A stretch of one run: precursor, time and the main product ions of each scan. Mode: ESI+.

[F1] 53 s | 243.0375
106.0692=23, 107.0533=23, 109.0280=28, 116.0541=106, 120.0845=51, 132.0494=28, 133.0546=38, 134.0645=238, 144.0478=90, 150.0581=32, 151.0626=65, 162.0588=1000, 163.0618=95, 172.0096=89, 185.0461=39, 188.0395=35, 189.0124=46, 190.0213=149, 191.0232=25, 199.0441=53, 200.0062=46, 207.0228=30, 208.0323=254, 218.0164=54, 219.9958=48, 226.0411=134, 236.0271=124, 238.0061=71

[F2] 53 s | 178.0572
81.0385=62, 95.0562=36, 104.0541=122, 106.0333=89, 108.0515=50, 109.0297=63, 115.0572=54, 116.0579=76, 117.0238=58, 120.0850=45, 131.0767=29, 132.0480=126, 132.0833=92, 133.0567=56, 136.0434=55, 144.0490=47, 150.0584=1000, 151.0616=56, 152.9576=29, 159.0721=31, 160.0496=45, 160.0802=178, 162.0594=244

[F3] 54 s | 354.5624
86.1025=31, 116.0544=27, 120.0865=28, 132.1058=37, 134.0637=71, 144.0475=38, 149.0153=21, 150.0589=24, 162.0590=1000, 163.0619=109, 166.0903=31, 176.0425=24, 185.0464=105, 190.0376=55, 194.0474=30, 199.0442=302, 200.0031=25, 208.0474=693, 218.0167=49, 219.9945=122, 221.0377=32, 226.0404=56, 230.0438=34, 236.0246=62, 238.0045=259, 239.0121=24, 243.0353=34, 254.0360=155, 256.0141=112, 262.0063=28, 280.0178=62, 298.0255=25

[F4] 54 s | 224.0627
106.0694=35, 107.0544=29, 116.0536=132, 134.0643=189, 144.0488=162, 162.0590=1000, 163.0612=60, 164.0376=66

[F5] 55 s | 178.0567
78.0394=41, 81.0388=98, 82.0401=33, 84.0883=40, 91.0234=76, 104.0541=128, 106.0323=67, 108.0506=52, 109.0319=74, 115.0597=79, 116.0531=82, 131.0076=43, 132.0503=221, 132.0842=40, 133.0542=47, 134.0661=57, 142.0686=50, 143.0749=43, 144.0501=50, 150.0588=1000, 151.0627=91, 158.9750=60, 160.0551=56, 160.0788=209, 162.0578=142, 174.9875=40

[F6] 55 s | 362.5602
120.0867=85, 130.0917=67, 134.0641=148, 150.0590=208, 152.0729=66, 162.0225=89, 162.0587=1000, 163.0619=145, 176.0352=80, 178.0542=331, 185.0443=103, 199.0436=128, 200.0087=82, 200.0337=98, 204.0323=98, 207.0394=61, 207.9725=108, 208.0480=416, 209.0424=99, 216.0453=120, 218.0159=98, 219.9935=229, 226.0439=95, 235.9675=161, 236.0245=169, 238.0064=318, 249.9814=91, 252.0190=72, 253.9753=185, 254.0352=279, 256.0157=189, 270.0321=97, 280.0148=110, 295.9873=56, 301.9962=57, 320.0050=93

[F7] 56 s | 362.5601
120.0848=65, 134.0645=101, 136.0441=78, 150.0593=156, 152.0737=57, 162.0584=1000, 163.0594=84, 178.0533=284, 190.0212=64, 199.0433=262, 200.0036=74, 200.0320=80, 204.0313=104, 207.0412=44, 207.9718=101, 208.0446=380, 209.0340=85, 216.0454=54, 218.0153=62, 219.9935=167, 226.0421=107, 230.0422=49, 232.9799=55, 235.9664=130, 235.9974=56, 236.0267=104, 238.0049=301, 249.9810=49, 253.9787=139, 254.0367=272, 256.0157=150, 262.0023=57, 267.9911=47, 270.0311=75, 280.0160=71, 320.0143=46

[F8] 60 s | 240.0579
81.0389=73, 106.0323=38, 108.0491=39, 109.0331=28, 132.0488=125, 134.0640=57, 136.0446=23, 136.0780=20, 144.0496=33, 150.0587=1000, 151.0622=63, 152.0379=26, 160.0522=22, 161.0512=24, 162.0249=25, 162.0587=233, 178.0521=66, 179.0585=25, 180.0334=41, 208.0327=43, 226.0438=32

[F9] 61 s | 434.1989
84.0844=98, 112.0437=97, 116.0757=103, 120.0872=368, 127.0903=210, 129.1438=101, 130.0558=119, 146.1708=109, 159.0621=157, 162.0607=143, 166.0908=241, 169.1013=1000, 170.1025=112, 178.0553=117, 201.0725=918, 215.0867=101, 218.0973=129, 228.0208=152, 235.0568=152, 240.1730=214, 246.0399=98, 257.2029=252, 266.0994=97, 272.1443=187, 274.1621=98, 289.1697=251, 306.1367=157, 323.1598=390, 324.1604=114, 347.1483=120, 374.1692=232, 375.1585=99, 392.1809=408, 393.1798=123, 416.1800=241, 417.1838=117

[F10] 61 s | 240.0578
81.0386=59, 91.0225=24, 106.0336=45, 108.0482=25, 109.0334=39, 132.0488=114, 133.0530=27, 134.0648=45, 136.0423=46, 144.0486=23, 150.0590=1000, 151.0621=50, 152.0381=48, 160.0519=28, 161.0500=39, 162.0229=26, 162.0591=230, 163.0620=23, 178.0542=34, 180.0316=58

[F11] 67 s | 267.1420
100.0804=102, 103.0593=119, 110.0398=99, 113.9667=45, 120.0851=1000, 121.0866=58, 123.0501=122, 135.0328=78, 136.0654=59, 137.1124=44, 150.0563=52, 150.0797=65, 152.0609=544, 153.0447=219, 154.0329=58, 166.0897=138, 174.0729=47, 198.0171=61

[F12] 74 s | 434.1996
72.0872=91, 112.0431=98, 127.0909=270, 129.1442=107, 130.0679=59, 141.1069=65, 146.0309=59, 151.0914=111, 159.0612=197, 169.1016=1000, 170.1040=88, 173.0779=65, 183.1156=105, 193.0488=65, 198.1634=68, 201.0720=603, 202.0757=97, 215.0896=57, 235.0631=74, 240.1767=123, 246.0304=104, 257.2003=164, 272.1447=136, 289.1715=185, 304.1186=125, 306.1330=288, 323.1595=318, 347.1527=77, 350.1715=57, 374.1707=140, 375.1559=110, 392.1788=388, 393.1812=61, 406.1951=86, 416.1831=220, 417.1659=92

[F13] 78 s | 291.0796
98.9789=54, 120.0869=77, 130.0672=54, 146.0638=72, 185.9912=106, 203.9996=509, 206.1187=58, 222.0101=1000, 223.0119=71, 240.0209=310

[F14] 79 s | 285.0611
118.0699=188, 130.0694=97, 132.0851=287, 143.0753=89, 144.0848=258, 145.0873=59, 146.0651=1000, 147.0677=165, 157.0782=66, 158.0975=59, 159.0954=244, 170.0621=124, 178.1021=89, 188.0746=847, 203.9977=119, 240.0200=74, 244.9366=66, 262.9525=51, 263.9043=104

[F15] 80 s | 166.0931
79.0606=44, 84.9649=382, 89.0437=39, 91.0591=114, 93.0741=49, 95.0539=40, 102.9745=75, 103.0587=750, 105.0502=101, 107.0534=42, 116.0540=113, 117.0620=168, 118.0676=42, 120.0848=1000, 120.9832=55, 121.0863=51, 124.0916=59, 128.0533=83, 129.0489=46, 133.9865=73, 142.9881=58, 144.0488=40, 145.0558=120, 146.0644=131

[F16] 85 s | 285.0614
86.1009=41, 118.0685=236, 130.0694=44, 132.0850=96, 142.0678=71, 143.0754=81, 144.0847=207, 146.0636=1000, 147.0642=67, 157.0799=48, 158.0930=38, 159.0945=154, 170.0629=86, 178.0999=44, 188.0740=725, 189.0742=58, 203.0835=46, 203.9979=80, 222.0120=125, 234.9551=50, 240.0222=43, 263.9069=49, 264.9108=48

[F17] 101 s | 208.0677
84.9644=23, 91.0586=35, 103.0572=37, 107.0536=22, 117.0620=34, 118.0688=99, 120.0504=21, 128.0535=425, 129.0559=45, 138.9681=54, 140.9620=25, 144.0487=78, 146.0639=1000, 147.0658=61, 148.0431=133, 156.9806=56, 158.9928=24, 162.0587=160, 174.9881=110, 176.9843=37, 184.9713=45

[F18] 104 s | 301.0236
84.0879=46, 107.0646=73, 108.0731=191, 169.0645=78, 185.0870=438, 186.0931=1000, 202.0995=47, 204.0333=128, 206.0308=54, 219.0435=54, 221.0620=641, 222.0654=69, 223.0604=140, 230.9341=54

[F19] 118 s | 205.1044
91.0580=74, 115.0581=148, 117.0635=135, 118.0693=1000, 119.0730=54, 130.0694=170, 131.0741=23, 132.0849=295, 133.0869=24, 142.0698=230, 143.0768=438, 144.0478=20, 144.0847=493, 145.0879=36, 146.0638=972, 147.0679=64, 155.0653=52, 156.9777=28, 159.0953=140, 160.0797=41, 162.0588=25, 170.0635=197, 174.9898=77, 184.9747=25, 188.0744=170, 189.0814=23

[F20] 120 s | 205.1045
91.0594=61, 115.0585=187, 116.0637=39, 117.0635=103, 118.0693=918, 119.0735=56, 130.0695=172, 132.0851=302, 133.0883=26, 142.0693=248, 143.0771=447, 144.0491=23, 144.0845=451, 145.0884=31, 146.0641=1000, 147.0670=64, 155.0643=50, 159.0957=156, 160.0796=40, 170.0636=175, 174.9903=22, 188.0743=162

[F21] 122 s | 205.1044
91.0594=89, 115.0583=225, 116.0634=27, 117.0622=160, 118.0696=1000, 119.0725=61, 130.0693=207, 131.0747=37, 132.0850=314, 133.0890=21, 142.0690=254, 143.0770=520, 144.0479=26, 144.0846=478, 145.0878=26, 146.0641=982, 147.0676=77, 155.0645=56, 159.0956=175, 160.0807=39, 170.0638=187, 188.0742=153

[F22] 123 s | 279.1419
70.0712=77, 84.9657=65, 91.0607=122, 100.0783=53, 116.0760=219, 118.0886=49, 119.0518=105, 120.0851=62, 136.0791=1000, 137.0845=67, 169.9365=88, 235.9552=130, 236.9533=61

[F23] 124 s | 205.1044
91.0595=86, 115.0585=187, 116.0639=28, 117.0623=154, 118.0694=1000, 119.0732=65, 130.0691=210, 132.0853=329, 142.0691=216, 143.0766=495, 144.0848=423, 145.0882=29, 146.0640=926, 147.0675=55, 155.0635=62, 159.0960=157, 160.0794=25, 170.0637=167, 188.0742=134

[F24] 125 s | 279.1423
91.0613=109, 100.0778=47, 116.0745=237, 118.0904=81, 119.0540=202, 123.0820=43, 136.0802=1000, 137.0819=71, 213.9288=41, 234.9543=53, 235.0999=42, 235.9595=101, 236.9496=94

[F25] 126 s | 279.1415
70.0720=80, 84.0856=73, 84.9640=74, 91.0593=187, 100.0805=57, 107.0529=51, 116.0762=328, 118.0896=160, 119.0536=190, 130.0918=42, 136.0793=1000, 137.0815=42, 152.9576=64, 169.9398=52, 213.9228=47, 235.9513=49, 236.9516=78

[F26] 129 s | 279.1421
70.0710=77, 72.0873=36, 91.0580=253, 100.0798=197, 116.0749=253, 118.0896=107, 119.0530=168, 123.0849=35, 128.0719=35, 136.0795=1000, 137.0829=112, 147.0509=34, 169.9397=34, 188.9780=36, 213.9273=33, 230.9303=44, 234.9584=41, 235.9552=84, 236.9531=66, 249.0346=32

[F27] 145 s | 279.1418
70.0704=94, 91.0597=175, 100.0795=56, 107.0529=25, 110.0755=22, 114.0603=25, 116.0749=267, 118.0697=38, 118.0915=86, 119.0527=151, 120.0850=34, 123.0828=90, 128.0754=20, 130.0727=24, 136.0801=1000, 137.0830=58, 169.9375=23, 213.9246=26, 234.9565=32, 235.9550=25

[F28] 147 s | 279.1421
70.0720=53, 91.0594=187, 100.0798=39, 114.0588=25, 116.0750=229, 118.0907=29, 119.0533=184, 120.0847=28, 123.0846=62, 136.0796=1000, 137.0822=60, 235.9538=29

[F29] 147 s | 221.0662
80.0557=30, 84.0858=32, 107.0648=196, 108.0728=586, 144.0699=32, 146.0764=41, 159.0880=46, 169.0657=58, 170.0742=71, 176.9871=66, 185.0861=744, 186.0453=33, 186.0935=1000, 187.0972=32

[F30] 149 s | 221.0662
80.0527=38, 81.0632=30, 84.0879=48, 107.0646=301, 108.0725=940, 116.0558=31, 158.0786=54, 159.0823=117, 168.0603=30, 169.0683=91, 170.0749=47, 174.9877=29, 184.0763=36, 185.0863=896, 186.0933=1000, 187.0936=125, 221.0629=217

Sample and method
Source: Mus musculus
Acquired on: impact
Study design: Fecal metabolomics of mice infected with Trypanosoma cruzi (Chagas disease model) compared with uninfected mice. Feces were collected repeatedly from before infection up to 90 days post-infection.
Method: LC-MS C18 positive ESI, maXis Impact
Extract: 50% methanol
Health: healthy
Time: day 7 post-infection
Material: feces
Infection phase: post
Latitude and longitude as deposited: 32.84 N, 117.26 W
Treatment: uninfected control
